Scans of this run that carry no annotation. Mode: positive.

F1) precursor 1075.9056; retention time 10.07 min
[1075.9038,100] [195.0369,15] [184.0736,11] [196.0408,4] [925.7245,2] [998.7824,2] [1057.9180,2] [795.6738,2]
[116.9690,2] [793.6526,1] [1072.4027,1] [901.7531,1] [1072.4950,1] [197.0414,1] [795.6531,1] [875.7522,1]
[881.7075,1] [1073.9169,1]

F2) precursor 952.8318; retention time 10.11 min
[952.8181,100] [758.5646,25] [100.1136,7] [599.4995,7] [601.5136,4] [597.4870,4] [184.0745,3] [623.4999,2]
[879.7422,1] [573.4804,1] [625.5174,1] [845.5518,1] [949.7254,1] [603.5256,1] [337.2767,1] [758.6155,1]
[603.5447,1] [879.7145,1] [605.5388,1]

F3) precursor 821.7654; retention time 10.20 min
[548.4744,100] [576.5064,72] [524.4742,63] [550.4893,52] [547.4712,49] [523.4709,36] [522.4578,31] [575.5011,29]
[549.4848,24] [578.5215,20] [521.4542,18] [577.5168,10] [804.7183,5] [604.5359,4] [552.5049,3] [263.2355,2]
[313.2746,2] [603.5388,2] [551.4984,1] [211.2050,1] [786.6993,1] [239.2361,1]

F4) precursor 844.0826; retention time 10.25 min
[544.5446,100] [546.5653,39] [577.5186,37] [826.7699,26] [826.8017,26] [184.0732,22] [572.5731,22] [250.2506,21]
[573.4879,15] [600.4901,9] [578.5161,9] [575.4999,9] [549.4996,9] [785.5757,7] [598.6015,6] [598.6257,6]
[826.6777,6] [564.5599,6] [546.5286,5] [250.2681,4] [236.2399,4] [546.5938,3] [125.0049,3]

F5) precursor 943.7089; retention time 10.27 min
[943.7054,100] [575.4995,27] [599.4993,25] [573.4854,21] [601.5128,17] [577.5135,13] [855.7404,9] [88.0778,5]
[263.2371,4] [837.7374,4] [313.2743,4] [632.5714,3] [337.2781,3] [603.5344,3] [543.4771,3] [576.7211,3]
[577.0717,2] [598.5920,2] [597.5833,2] [663.4235,2] [926.8445,2] [628.5453,2] [239.2406,2] [631.5690,2]
[245.2278,2] [576.5032,1] [661.4421,1] [908.8326,1] [525.4714,1] [319.2604,1] [926.7812,1] [575.2366,1]
[926.7613,1] [123.1190,1] [525.4543,1] [604.5414,1]

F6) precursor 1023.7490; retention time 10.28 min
[195.0355,100] [1023.7502,91] [873.7792,5] [116.9686,4] [877.7362,4] [872.7534,2] [873.7378,2] [963.7092,2]
[575.4941,1] [599.5004,1] [878.7451,1] [877.7140,1] [134.9776,1] [601.5195,1]

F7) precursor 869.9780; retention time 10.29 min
[811.6050,100] [603.5449,65] [604.5464,55] [576.5157,38] [184.0736,25] [866.8619,23] [598.5970,19] [572.5678,19]
[811.6393,15] [185.0764,14] [598.4848,13] [311.2538,9] [604.5195,6] [596.5132,6] [572.5882,6]

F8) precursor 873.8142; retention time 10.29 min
[576.5037,100] [600.5045,95] [856.7426,91] [575.5005,86] [599.5012,71] [574.4901,53] [602.5201,44] [578.5206,40]
[573.4872,35] [577.5176,25] [601.5191,23] [838.7335,14] [263.2379,9] [870.9665,8] [261.2224,5] [313.2747,5]
[337.2751,4] [264.2410,4] [855.7388,3] [245.2267,3] [339.2908,3] [604.5359,3] [314.2777,3] [262.2256,2]
[338.2774,2] [239.2374,2] [526.4688,2] [319.2638,2] [340.2936,2] [243.2112,1] [265.2532,1] [603.5336,1]
[744.6267,1] [95.0876,1] [246.2297,1] [758.6444,1]

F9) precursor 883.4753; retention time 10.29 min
[877.7250,100] [578.8112,14] [597.4874,11] [580.8234,9] [579.8154,7] [611.8961,5] [599.5013,5] [621.4684,4]
[579.8465,4] [613.9266,4] [877.6814,3] [611.8775,3] [610.8714,3] [581.8514,3] [577.8109,3] [866.7185,2]
[184.0678,2] [602.5311,2] [578.8362,2] [579.7904,1] [264.2525,1] [877.6636,1]

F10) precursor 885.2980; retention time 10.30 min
[866.8310,100] [885.2897,74] [580.8265,31] [563.4948,28] [612.8823,22] [581.8397,18] [599.5027,17] [586.5955,16]
[264.2693,16] [587.4961,14] [589.5192,14] [597.4927,10] [575.4949,9] [867.7216,9] [613.8860,8] [867.7725,7]
[611.5047,7] [628.6130,6] [583.4745,6] [262.2542,5] [625.5291,5] [602.5847,5] [613.5157,4] [236.2387,4]
[577.5239,4] [604.6145,4] [584.5689,4] [582.8427,4] [337.2804,4] [287.2349,4] [587.5138,4] [565.5142,4]
[561.4775,3] [585.4811,3] [613.8720,3] [611.5286,3]

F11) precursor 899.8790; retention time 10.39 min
[578.5223,100] [600.5072,67] [882.7618,63] [602.5222,62] [577.5192,61] [626.5231,44] [599.5035,34] [601.5191,32]
[625.5190,18] [576.5070,17] [604.5380,15] [575.5027,9] [287.2381,9] [603.5327,8] [339.2903,7] [313.2747,7]
[881.8494,7] [864.7513,6] [896.8921,5] [269.2273,5] [203.1798,5] [288.2407,5] [340.2943,4] [598.4903,4]
[552.5045,4] [314.2777,4] [628.5392,3] [270.2307,2] [551.5022,2] [265.2532,2] [337.2752,2] [597.4871,2]
[204.1826,2] [263.2384,2] [261.2217,1] [338.2779,1]

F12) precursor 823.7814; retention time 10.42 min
[550.4899,100] [549.4865,48] [524.4744,39] [578.5207,37] [552.5040,32] [523.4688,24] [551.4999,17] [577.5157,16]
[806.7319,2] [522.4601,2] [239.2363,1] [313.2734,1] [580.5319,1]

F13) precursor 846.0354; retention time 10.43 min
[828.8199,100] [546.5623,80] [578.5182,77] [787.5739,39] [577.5255,36] [184.0757,36] [552.5048,36] [564.5693,35]
[787.6331,33] [550.5098,27] [550.4864,25] [548.5581,19] [524.4696,16] [787.6049,15] [574.4831,13] [574.5701,13]
[548.5962,12] [365.3600,10] [313.2742,9] [600.4981,9] [548.5737,8] [548.4888,8] [523.4594,8] [252.2749,6]
[787.6948,5] [601.5205,4] [566.5882,4]

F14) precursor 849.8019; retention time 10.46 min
[576.5052,100] [575.5022,58] [552.5051,49] [550.4901,43] [578.5208,36] [551.5022,27] [549.4863,24] [577.5173,17]
[604.5355,6] [832.7435,4] [847.0475,2] [313.2738,2] [603.5348,2] [263.2368,1] [239.2375,1]

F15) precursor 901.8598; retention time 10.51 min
[602.5189,100] [604.5347,83] [601.5161,77] [603.5327,61] [884.7755,54] [600.5053,34] [599.5020,19] [628.5359,13]
[578.5219,8] [866.7642,7] [627.5324,6] [898.9018,5] [577.5168,5] [576.5044,5] [606.5506,4] [263.2374,4]
[339.2895,4] [265.2531,3] [575.4986,3] [605.5486,2] [340.2933,2] [264.2397,2] [337.2729,2] [266.2551,1]
[630.5486,1] [245.2258,1] [883.7724,1]

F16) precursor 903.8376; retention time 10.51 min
[604.5309,100] [603.5263,99] [605.5397,65] [602.5183,62] [606.5421,47] [886.7786,40] [601.5109,30] [600.5042,10]
[630.5472,5] [578.5190,4] [868.7695,4] [629.5369,4] [577.5123,3] [579.5234,3] [599.5008,3] [628.5306,3]
[580.5280,3] [900.9072,2] [265.2489,2] [885.7838,2] [576.4993,2] [59.0636,2] [607.5481,2]

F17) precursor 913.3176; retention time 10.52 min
[913.3184,100] [894.8604,27] [609.8666,26] [608.8591,23] [610.8715,22] [611.8796,14] [612.8849,7] [614.6224,4]
[264.2699,4] [613.8893,4] [607.8478,2] [591.5319,2] [630.6183,1] [615.5403,1] [895.8657,1] [895.8019,1]
[603.5320,1] [613.5203,1] [599.5065,1] [632.6347,1] [625.5208,1] [604.5308,1] [262.2533,1] [628.6037,1]
[602.5182,1] [614.5230,1] [614.8946,1] [612.6030,1] [612.6285,1]

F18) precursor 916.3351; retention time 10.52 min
[916.3370,100] [611.8780,58] [612.8846,52] [613.8914,20] [610.8739,5] [614.8939,2] [59.0634,1] [913.3981,1]

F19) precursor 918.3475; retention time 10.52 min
[613.8894,100] [918.3480,92] [612.8839,15] [614.8953,13] [611.8889,1]

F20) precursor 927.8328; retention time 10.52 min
[628.5378,100] [910.7842,83] [630.5514,66] [627.5314,49] [604.5345,44] [602.5240,39] [629.5484,36] [603.5343,25]
[600.5020,18] [601.5193,17] [654.5531,13] [599.5048,8] [578.5213,8] [605.5416,8] [626.5255,8] [613.8895,7]
[577.5170,6] [606.5427,6] [579.5271,6] [632.5720,5] [625.5049,4] [892.7635,4] [653.5443,4] [339.2876,4]
[892.7933,4] [289.2544,4] [580.5322,3] [576.5157,3]

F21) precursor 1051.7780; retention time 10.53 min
[195.0366,100] [1051.7809,98] [116.9682,4] [184.0748,1]

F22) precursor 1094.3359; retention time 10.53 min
[1094.3469,100] [195.0365,85] [237.0829,8] [998.8200,5] [1058.8719,5] [1028.8146,4] [116.9684,4] [1028.8596,3]
[998.7577,3] [196.0387,2] [184.0719,2] [506.2657,1] [1058.9083,1] [238.1351,1] [219.1798,1]

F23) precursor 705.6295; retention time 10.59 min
[369.3516,100] [184.0717,23] [59.0624,19] [161.1326,14] [217.2007,9] [185.0732,9] [175.1526,9] [215.1826,9]
[287.2723,7] [273.2474,7] [257.2281,6] [147.1134,6] [384.3691,5] [243.2225,5] [368.1797,5] [233.2298,5]
[203.1766,4] [313.2854,3] [243.2066,3] [645.3622,3] [259.2473,3] [229.2021,3] [219.2093,3] [205.1957,3]
[382.3575,3] [261.2589,2] [195.0341,2] [193.2015,2] [135.1147,2] [133.1077,2] [259.2378,1] [247.2393,1]

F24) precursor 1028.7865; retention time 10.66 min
[1028.7893,100] [195.0356,87] [196.0390,11] [968.7422,5] [116.9674,3] [603.5287,3] [370.3509,2] [908.7552,2]
[882.7531,2] [369.3464,2] [144.1031,1] [1011.9183,1] [905.6922,1] [855.7170,1] [834.5805,1] [152.9889,1]
[1011.8398,1] [907.7512,1] [881.7177,1] [577.5185,1]

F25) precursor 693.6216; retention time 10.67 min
[371.3562,100] [370.3535,86] [693.6233,54] [372.3622,35] [369.3517,25] [147.1157,3] [676.6016,3] [244.2144,3]
[260.2407,3] [245.2211,2] [274.2617,2] [676.5752,2] [162.1351,2] [161.1301,2] [273.2592,2] [189.1634,2]
[288.2755,2] [230.1965,2] [676.6337,2] [136.1188,2] [396.3805,1] [248.2465,1] [258.2301,1] [243.2105,1]
[190.1674,1] [175.1474,1] [220.2077,1] [151.1463,1] [229.1883,1] [150.1326,1] [206.1952,1] [163.1483,1]
[205.1920,1]

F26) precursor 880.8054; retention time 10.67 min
[880.8130,100] [580.5246,26] [579.5220,18] [606.5407,17] [581.5297,16] [607.5475,10] [605.5378,10] [578.5182,8]
[604.5347,5] [577.5101,2] [863.7862,2] [551.4988,1] [576.5040,1] [582.5441,1]

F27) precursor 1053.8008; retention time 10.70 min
[1053.7977,100] [195.0362,85] [116.9687,5] [184.0719,4] [152.9867,3]

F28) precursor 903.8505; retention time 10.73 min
[604.5355,100] [603.5316,51] [602.5192,32] [606.5496,28] [601.5166,15] [605.5457,14] [886.7889,9] [630.5493,5]
[578.5200,3] [629.5468,2] [576.5026,2] [577.5162,2] [885.8749,1] [265.2520,1] [339.2873,1]

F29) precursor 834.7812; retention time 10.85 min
[834.7853,100] [561.5215,88] [537.5234,69] [563.5365,28] [535.5069,26] [575.4995,25] [817.7574,14] [184.0742,12]
[589.5479,6] [577.5276,5] [563.4954,4] [549.4790,4] [547.4734,3] [577.5093,3] [565.5510,3] [817.7202,2]
[605.5458,2] [775.5857,2] [549.5071,2] [591.5238,1] [355.0728,1] [576.5076,1] [817.8822,1] [817.6360,1]
[537.4847,1]

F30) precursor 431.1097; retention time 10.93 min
[237.0836,100] [195.0364,60] [116.9691,15] [431.1158,11] [134.9794,2] [152.9920,2]

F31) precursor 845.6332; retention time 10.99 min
[195.0353,100] [845.6296,34] [787.6088,13] [563.5444,6] [116.9692,5] [787.6385,4] [786.5876,4] [589.5580,3]
[184.0737,2] [369.3727,2] [787.5713,1] [787.6632,1] [725.5742,1] [369.3483,1]

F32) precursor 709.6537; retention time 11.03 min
[709.6561,100] [59.0636,38] [195.0318,7] [237.0781,4] [515.2783,2]

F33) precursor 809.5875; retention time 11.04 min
[809.5809,100] [749.5709,92] [369.3522,40] [381.2319,11] [184.0737,10] [767.5919,9] [767.5605,5] [321.2105,4]
[750.5941,4] [750.5684,4] [626.5142,3] [626.5791,3] [321.1980,2] [626.5982,2] [552.4965,2] [550.4700,2]
[750.5217,2] [257.2294,2] [161.1364,2] [219.2055,1] [185.0740,1] [287.2700,1] [135.1180,1] [147.1142,1]
[564.5103,1]

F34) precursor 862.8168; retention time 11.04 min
[589.5511,100] [862.8190,97] [563.5375,70] [565.5534,30] [845.7910,17] [577.5168,13] [575.4976,9] [591.5692,6]
[603.5350,6] [561.5166,5] [617.6020,1]

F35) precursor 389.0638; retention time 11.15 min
[195.0362,100] [116.9682,23] [371.0542,21] [389.0651,7] [134.9788,3] [329.0075,2] [152.9886,1]

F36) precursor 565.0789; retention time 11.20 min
[371.0537,100] [195.0358,22] [329.0066,13] [565.0836,10] [310.9949,5] [353.0423,3] [268.9496,3] [116.9689,2]
[369.8627,2]

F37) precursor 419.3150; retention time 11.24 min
[419.3121,100] [149.0236,85] [195.0353,39] [314.9890,25] [217.0149,15] [71.0886,14] [401.2641,13] [275.1694,13]
[85.1060,12] [293.1776,12] [167.0320,10] [337.1086,10] [127.1500,10] [116.9669,10] [237.0843,10] [59.0651,9]
[384.2845,9] [384.3177,9] [359.0444,9] [57.0728,7] [358.9642,7] [183.1939,7] [298.9308,6] [402.3439,6]
[259.0584,6] [225.1072,6] [359.0076,5] [337.1254,5] [402.3270,5] [225.2057,4] [402.2967,4] [359.2049,3]
[57.0843,3] [356.0742,3] [238.9939,3] [85.1123,2]

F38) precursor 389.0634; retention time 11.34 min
[195.0365,100] [116.9683,25] [371.0551,20] [389.0649,7] [134.9786,4] [152.9895,2] [329.0084,1]

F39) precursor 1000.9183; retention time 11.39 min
[1000.9145,100] [806.5632,16] [701.6365,13] [703.6564,12] [601.5175,7] [575.4965,6] [603.5198,4] [727.6559,3]
[603.5433,3] [983.9120,2] [984.0215,2] [919.5964,2] [702.6385,2] [940.6071,1] [940.8322,1] [835.5462,1]
[184.0752,1] [700.6251,1] [605.5339,1] [573.4875,1] [940.7825,1] [699.6478,1] [673.6151,1] [663.4415,1]
[603.5716,1] [982.9593,1] [965.9276,1] [391.4005,1] [805.5744,1] [744.7406,1]

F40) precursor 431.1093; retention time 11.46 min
[237.0835,100] [195.0364,64] [116.9683,13] [431.1085,10] [134.9787,3] [152.9906,1]

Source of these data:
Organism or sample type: Homo sapiens
Sample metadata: time: 3 months; material: serum; method: positive mode; treatment: aromatase inhibitor therapy; clinical group: no significant arthralgia, stayed on therapy
Data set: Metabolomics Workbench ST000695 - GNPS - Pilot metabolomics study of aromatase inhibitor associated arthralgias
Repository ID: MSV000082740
